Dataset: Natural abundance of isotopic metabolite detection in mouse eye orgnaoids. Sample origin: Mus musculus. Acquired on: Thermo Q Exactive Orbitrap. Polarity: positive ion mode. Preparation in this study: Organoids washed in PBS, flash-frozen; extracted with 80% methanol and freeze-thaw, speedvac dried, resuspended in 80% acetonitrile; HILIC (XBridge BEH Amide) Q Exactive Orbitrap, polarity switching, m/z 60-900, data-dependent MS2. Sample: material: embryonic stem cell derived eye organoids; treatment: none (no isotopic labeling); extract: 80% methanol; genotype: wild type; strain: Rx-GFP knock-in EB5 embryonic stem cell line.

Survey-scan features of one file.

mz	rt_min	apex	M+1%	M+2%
375.223	14.98	3.7e5	18	-
184.082	14.98	2.7e5	-	-
140.070	14.98	5.6e4	-	-
102.102	14.98	5.6e4	-	-
186.178	14.98	5.4e4	-	-
116.075	15.01	9.2e4	-	-
123.060	15.01	8.4e4	-	-
118.090	15.01	8.2e4	-	-
231.162	15.01	6.8e4	-	-
114.070	15.03	1.0e5	-	-
258.662	15.03	9.9e4	-	-
227.185	15.03	6.3e4	-	-
276.180	15.03	6.2e4	-	-
230.247	15.03	5.6e4	-	-
173.078	15.03	5.3e4	-	-
132.097	15.06	1.6e5	-	-
168.077	15.06	6.2e4	-	-
156.112	15.06	6.0e4	-	-
142.035	15.06	5.8e4	-	-
130.050	15.06	5.7e4	-	-
150.055	15.09	5.8e4	-	-
184.087	15.12	8.1e4	-	-
175.134	15.12	5.2e4	-	-
112.896	15.17	3.9e5	-	-
96.922	15.17	3.3e5	-	-
116.109	15.17	1.2e5	-	-
213.206	15.17	8.9e4	-	-
82.945	15.17	8.7e4	-	-
190.153	15.17	6.4e4	-	-
132.097	15.20	1.9e5	-	-
74.079	15.20	7.8e4	-	-
195.149	15.20	7.1e4	-	-
159.149	15.20	6.7e4	-	-
230.186	15.20	6.6e4	-	-
90.052	15.20	6.0e4	-	-
399.143	15.25	3.6e5	-	-
243.143	15.25	1.2e5	-	-
163.053	15.25	9.1e4	-	-
146.159	15.25	7.1e4	-	-
152.070	15.25	5.9e4	-	-
101.089	15.25	5.4e4	-	-
484.276	15.28	1.9e5	-	-
116.108	15.28	1.2e5	-	-
131.127	15.28	1.1e5	-	-
184.153	15.28	9.0e4	-	-
170.137	15.28	8.6e4	-	-
130.124	15.28	8.1e4	-	-
118.113	15.28	7.7e4	-	-
123.060	15.28	7.6e4	-	-
157.133	15.28	7.6e4	-	-
217.183	15.28	7.4e4	-	-
132.111	15.28	5.9e4	-	-
178.133	15.28	5.2e4	-	-
118.090	15.31	8.1e4	-	-
132.097	15.34	2.2e5	-	-
134.108	15.34	6.4e4	-	-
99.092	15.34	5.9e4	-	-
242.642	15.36	4.3e5	-	-
298.096	15.36	1.0e5	-	-
400.147	15.36	7.7e4	-	-
166.097	15.36	7.4e4	-	-
118.060	15.36	7.4e4	-	-
172.097	15.36	6.9e4	-	-
149.082	15.36	6.4e4	-	-
87.074	15.36	6.4e4	-	-
123.051	15.39	1.0e5	-	-
175.116	15.39	1.0e5	-	-
123.060	15.39	9.5e4	-	-
167.055	15.39	8.1e4	-	-
215.148	15.39	8.1e4	-	-
114.093	15.39	6.8e4	-	-
146.171	15.39	6.6e4	-	-
171.123	15.39	5.7e4	-	-
186.133	15.39	4.5e4	-	-
129.121	15.42	6.1e4	-	-
187.136	15.42	5.4e4	-	-
75.063	15.45	7.0e4	-	-
131.072	15.47	6.0e4	-	-
157.163	15.53	9.5e4	-	-
199.154	15.53	7.4e4	-	-
142.035	15.53	6.5e4	-	-
168.052	15.53	6.2e4	-	-
101.071	15.56	1.4e5	-	-
116.108	15.56	1.0e5	-	-
118.083	15.56	9.2e4	-	-
114.070	15.56	8.0e4	-	-
168.149	15.56	7.8e4	-	-
116.075	15.56	7.4e4	-	-
100.086	15.56	7.3e4	-	-
120.084	15.56	7.3e4	-	-
182.164	15.56	7.0e4	-	-
184.171	15.56	6.5e4	-	-
270.227	15.56	5.1e4	-	-
143.118	15.58	1.2e5	-	-
157.164	15.58	8.1e4	-	-
140.143	15.61	1.9e5	-	-
118.091	15.61	9.1e4	-	-
116.067	15.61	8.3e4	-	-
121.087	15.61	7.5e4	-	-
173.137	15.61	7.5e4	-	-
153.138	15.61	6.6e4	-	-
184.180	15.61	6.2e4	-	-
145.107	15.61	5.9e4	-	-
74.079	15.61	5.8e4	-	-
300.645	15.64	8.4e4	-	-
157.176	15.64	7.4e4	-	-
216.188	15.64	7.3e4	-	-
165.044	15.64	5.3e4	-	-
132.097	15.69	2.0e5	-	-
80.948	15.72	3.6e5	-	-
98.919	15.72	1.1e5	-	-
110.027	15.72	7.4e4	-	-
225.170	15.72	7.3e4	-	-
134.108	15.72	6.5e4	-	-
175.090	15.72	5.9e4	-	-
112.896	15.75	2.7e5	-	-
82.945	15.75	1.1e5	-	-
164.029	15.75	6.6e4	-	-
141.066	15.75	5.9e4	-	-
101.089	15.75	4.9e4	-	-
184.082	15.78	1.1e5	-	-
133.032	15.78	7.4e4	-	-
235.174	15.78	6.5e4	-	-
132.111	15.78	6.0e4	-	-
101.071	15.80	1.1e5	-	-
123.060	15.80	1.0e5	-	-
329.006	15.80	6.6e4	-	-
171.122	15.80	6.5e4	-	-
75.055	15.80	6.2e4	-	-
193.127	15.80	6.2e4	-	-
168.077	15.80	5.6e4	-	-
103.077	15.80	5.0e4	-	-
309.094	15.83	9.5e4	-	-
160.901	15.83	6.8e4	-	-
200.139	15.83	6.7e4	-	-
60.081	15.83	6.4e4	-	-
156.112	15.83	6.2e4	-	-
231.153	15.83	5.8e4	-	-
116.108	15.89	1.1e5	-	-
150.112	15.89	6.0e4	-	-
178.133	15.89	6.0e4	-	-
170.137	15.89	5.8e4	-	-
118.077	15.91	2.8e5	-	-
239.148	15.91	5.5e4	-	-
106.086	15.94	7.0e5	-	-
148.060	15.94	6.0e5	-	-
147.076	15.94	3.4e5	-	-
130.050	15.94	2.8e5	-	-
182.081	15.94	2.0e5	-	-
258.110	15.94	1.9e5	-	-
210.196	15.94	1.4e5	-	-
205.097	15.94	1.0e5	-	-
164.029	15.94	8.9e4	-	-
167.089	15.94	8.9e4	-	-
101.071	15.94	8.2e4	-	-
168.052	15.94	6.9e4	-	-
174.033	15.94	6.8e4	-	-
134.108	15.94	6.5e4	-	-
157.133	15.94	6.2e4	-	-
129.121	15.94	4.8e4	-	-
112.896	16.00	3.6e5	-	-
96.922	16.00	3.5e5	-	-
132.097	16.00	2.0e5	-	-
120.091	16.00	4.9e4	-	-
118.077	16.05	2.8e5	-	-
132.098	16.05	1.5e5	-	-
173.165	16.05	4.4e4	-	-
116.108	16.11	1.1e5	-	-
100.086	16.11	6.5e4	-	-
126.091	16.11	5.5e4	-	-
133.099	16.13	1.0e5	-	-
172.097	16.13	6.1e4	-	-
141.112	16.13	4.9e4	-	-
168.065	16.16	1.1e5	-	-
125.025	16.16	4.6e4	-	-
152.070	16.19	6.4e4	-	-
143.118	16.22	1.0e5	-	-
262.977	16.22	9.2e4	-	-
185.138	16.22	9.0e4	-	-
248.205	16.22	8.1e4	-	-
120.102	16.22	8.0e4	-	-
186.043	16.22	7.9e4	-	-
117.102	16.22	6.2e4	-	-
144.112	16.22	5.8e4	-	-
103.077	16.22	5.5e4	-	-
60.064	16.25	5.8e4	-	-
142.035	16.27	6.2e4	-	-
141.066	16.36	6.3e4	-	-
184.180	16.38	6.2e4	-	-
193.127	16.38	6.1e4	-	-
132.111	16.38	5.5e4	-	-
89.079	16.38	5.5e4	-	-
137.071	16.38	5.3e4	-	-
77.072	16.41	1.4e5	-	-
146.171	16.41	8.1e4	-	-
150.055	16.41	6.3e4	-	-
165.058	16.41	5.6e4	-	-
182.032	16.41	5.0e4	-	-
186.169	16.41	4.6e4	-	-
120.065	16.44	5.6e5	-	-
148.060	16.44	5.4e5	-	-
147.076	16.44	2.5e5	-	-
130.050	16.44	2.1e5	-	-
182.081	16.44	1.7e5	-	-
118.090	16.44	1.0e5	-	-
135.003	16.44	8.9e4	-	-
241.049	16.44	8.4e4	-	-
133.032	16.44	7.0e4	-	-
140.070	16.44	6.5e4	-	-
230.248	16.44	6.0e4	-	-
196.133	16.44	5.5e4	-	-
114.111	16.44	4.8e4	-	-
116.075	16.47	1.2e5	-	-
267.127	16.47	7.7e4	-	-
217.183	16.47	7.3e4	-	-
190.153	16.47	6.7e4	-	-
150.112	16.47	6.0e4	-	-
126.022	16.47	5.8e4	-	-
89.042	16.47	4.9e4	-	-
281.048	16.52	1.8e5	-	-
143.118	16.52	1.5e5	-	-
144.120	16.52	7.8e4	-	-
200.185	16.52	6.6e4	-	-
125.098	16.52	5.8e4	-	-
140.002	16.55	1.2e5	-	-
188.138	16.55	7.1e4	-	-
121.087	16.55	6.0e4	-	-
132.097	16.58	1.9e5	-	-
168.077	16.58	7.7e4	-	-
222.005	16.58	5.5e4	-	-
102.102	16.58	5.4e4	-	-
118.077	16.60	3.1e5	-	-
241.174	16.60	7.1e4	-	-
230.186	16.60	7.0e4	-	-
212.149	16.60	7.0e4	-	-
131.072	16.60	6.8e4	-	-
144.112	16.60	6.7e4	-	-
171.122	16.60	6.3e4	-	-
216.188	16.60	5.4e4	-	-
90.052	16.60	5.3e4	-	-
101.071	16.63	1.2e5	-	-
167.081	16.63	8.5e4	-	-
101.089	16.63	6.0e4	-	-
153.077	16.63	5.7e4	-	-
200.048	16.69	8.2e4	-	-
148.060	16.71	4.3e5	-	-
146.171	16.71	8.9e4	-	-
157.133	16.71	6.0e4	-	-
170.128	16.71	5.1e4	-	-
132.097	16.74	2.2e5	-	-
207.078	16.74	1.1e5	-	-
87.092	16.74	5.7e4	-	-
133.115	16.77	9.2e4	-	-
128.089	16.77	6.1e4	-	-
116.109	16.80	1.1e5	-	-
87.074	16.80	7.1e4	-	-
118.060	16.80	6.7e4	-	-
167.089	16.80	6.1e4	-	-
203.233	16.80	5.9e4	-	-
219.082	16.82	2.8e5	-	-
185.138	16.82	8.7e4	-	-
162.122	16.82	7.7e4	-	-
162.105	16.82	6.9e4	-	-
146.160	16.82	6.6e4	-	-
187.117	16.82	6.0e4	-	-
258.110	16.85	1.5e5	-	-
226.073	16.85	8.6e4	-	-
202.164	16.85	8.0e4	-	-
132.111	16.85	7.5e4	-	-
75.063	16.85	6.6e4	-	-
129.121	16.85	6.4e4	-	-
141.066	16.85	6.4e4	-	-
173.147	16.88	8.9e4	-	-
300.645	16.88	7.4e4	-	-
235.174	16.88	7.0e4	-	-
259.107	16.88	6.7e4	-	-
231.153	16.88	6.1e4	-	-
227.069	16.91	1.0e5	-	-
207.061	16.91	8.5e4	-	-
118.090	16.91	8.4e4	-	-
102.102	16.91	6.1e4	-	-
131.072	16.91	5.9e4	-	-
160.180	16.91	5.4e4	-	-
235.056	16.93	1.3e5	-	-
74.079	16.93	5.7e4	-	-
217.183	16.93	5.6e4	-	-
252.154	16.93	5.0e4	-	-
257.109	16.96	4.1e5	-	-
111.055	16.96	8.3e4	-	-
179.102	16.99	1.3e5	-	-
168.112	16.99	9.5e4	-	-
203.140	16.99	9.1e4	-	-
174.112	16.99	7.2e4	-	-
196.133	16.99	7.0e4	-	-
153.138	16.99	6.4e4	-	-
120.084	16.99	6.1e4	-	-
180.113	16.99	6.0e4	-	-
140.070	16.99	5.9e4	-	-
147.094	17.02	1.2e5	-	-
157.106	17.02	8.2e4	-	-
156.149	17.02	8.1e4	-	-
298.135	17.02	8.1e4	-	-
179.090	17.02	8.1e4	-	-
146.159	17.02	8.0e4	-	-
216.188	17.02	6.0e4	-	-
155.154	17.02	6.0e4	-	-
130.080	17.04	1.3e5	-	-
267.127	17.04	8.7e4	-	-
146.171	17.04	8.7e4	-	-
371.199	17.04	7.4e4	-	-
170.164	17.04	6.5e4	-	-
213.074	17.07	5.0e5	-	-
158.092	17.07	4.6e5	-	-
218.186	17.07	1.4e5	-	-
358.184	17.07	1.3e5	-	-
123.040	17.07	1.0e5	-	-
233.159	17.07	9.6e4	-	-
202.107	17.07	8.6e4	-	-
173.137	17.07	7.4e4	-	-
114.093	17.07	7.3e4	-	-
309.094	17.07	7.3e4	-	-
227.185	17.07	6.3e4	-	-
175.125	17.10	7.0e5	-	-
371.211	17.10	3.6e5	-	-
175.092	17.10	1.8e5	-	-
198.104	17.10	1.5e5	-	-
101.071	17.10	1.5e5	-	-
157.108	17.10	9.7e4	-	-
168.077	17.10	7.5e4	-	-
420.292	17.10	7.0e4	-	-
141.066	17.10	6.8e4	-	-
154.122	17.10	6.3e4	-	-
96.922	17.12	2.3e5	-	-
175.104	17.12	1.6e5	-	-
115.063	17.12	1.5e5	-	-
116.108	17.12	1.2e5	-	-
169.097	17.12	1.1e5	-	-
168.149	17.12	8.4e4	-	-
523.341	17.12	7.6e4	-	-
190.153	17.12	7.0e4	-	-
130.097	17.15	4.9e5	-	-
175.109	17.15	4.6e5	-	-
343.193	17.15	2.1e5	-	-
343.205	17.15	1.5e5	-	-
147.094	17.15	1.3e5	-	-
188.128	17.15	9.0e4	-	-
200.185	17.15	7.9e4	-	-
159.095	17.15	7.6e4	-	-
119.080	17.15	7.4e4	-	-
186.141	17.15	7.1e4	-	-
259.107	17.15	6.7e4	-	-
314.237	17.15	6.5e4	-	-
157.107	17.18	9.2e4	-	-
162.113	17.18	8.4e4	-	-
202.180	17.18	8.0e4	-	-
105.074	17.18	7.3e4	-	-
87.074	17.18	7.3e4	-	-
134.108	17.18	6.4e4	-	-
116.075	17.21	9.9e4	-	-
172.152	17.21	9.7e4	-	-
118.090	17.21	9.5e4	-	-
248.187	17.21	7.3e4	-	-
89.042	17.21	5.9e4	-	-
147.106	17.23	6.6e5	-	-
365.187	17.23	1.3e5	-	-
175.101	17.23	1.2e5	-	-
172.097	17.23	9.3e4	-	-
130.050	17.23	7.6e4	-	-
130.081	17.26	2.2e5	-	-
123.060	17.26	1.2e5	-	-
231.162	17.26	7.7e4	-	-
131.083	17.26	7.5e4	-	-
147.104	17.29	3.2e5	-	-
207.158	17.29	2.7e5	-	-
147.122	17.29	1.6e5	-	-
116.108	17.29	1.3e5	-	-
185.138	17.29	1.0e5	-	-
198.094	17.29	8.6e4	-	-
179.118	17.29	7.2e4	-	-
162.122	17.29	6.9e4	-	-
321.224	17.32	1.4e5	-	-
293.218	17.32	9.3e4	-	-
166.097	17.32	9.3e4	-	-
315.187	17.34	3.8e5	-	-
227.139	17.34	1.1e5	-	-
147.133	17.34	9.9e4	-	-
263.197	17.34	9.6e4	-	-
157.108	17.34	8.5e4	-	-
245.080	17.34	7.6e4	-	-
190.136	17.34	7.1e4	-	-
156.112	17.34	6.8e4	-	-
181.143	17.34	6.2e4	-	-
175.133	17.37	1.5e5	-	-
114.070	17.37	1.1e5	-	-
268.104	17.37	9.8e4	-	-
203.139	17.37	9.0e4	-	-
198.122	17.37	7.5e4	-	-
277.212	17.37	7.2e4	-	-
137.071	17.37	7.1e4	-	-
132.091	17.40	1.4e5	-	-
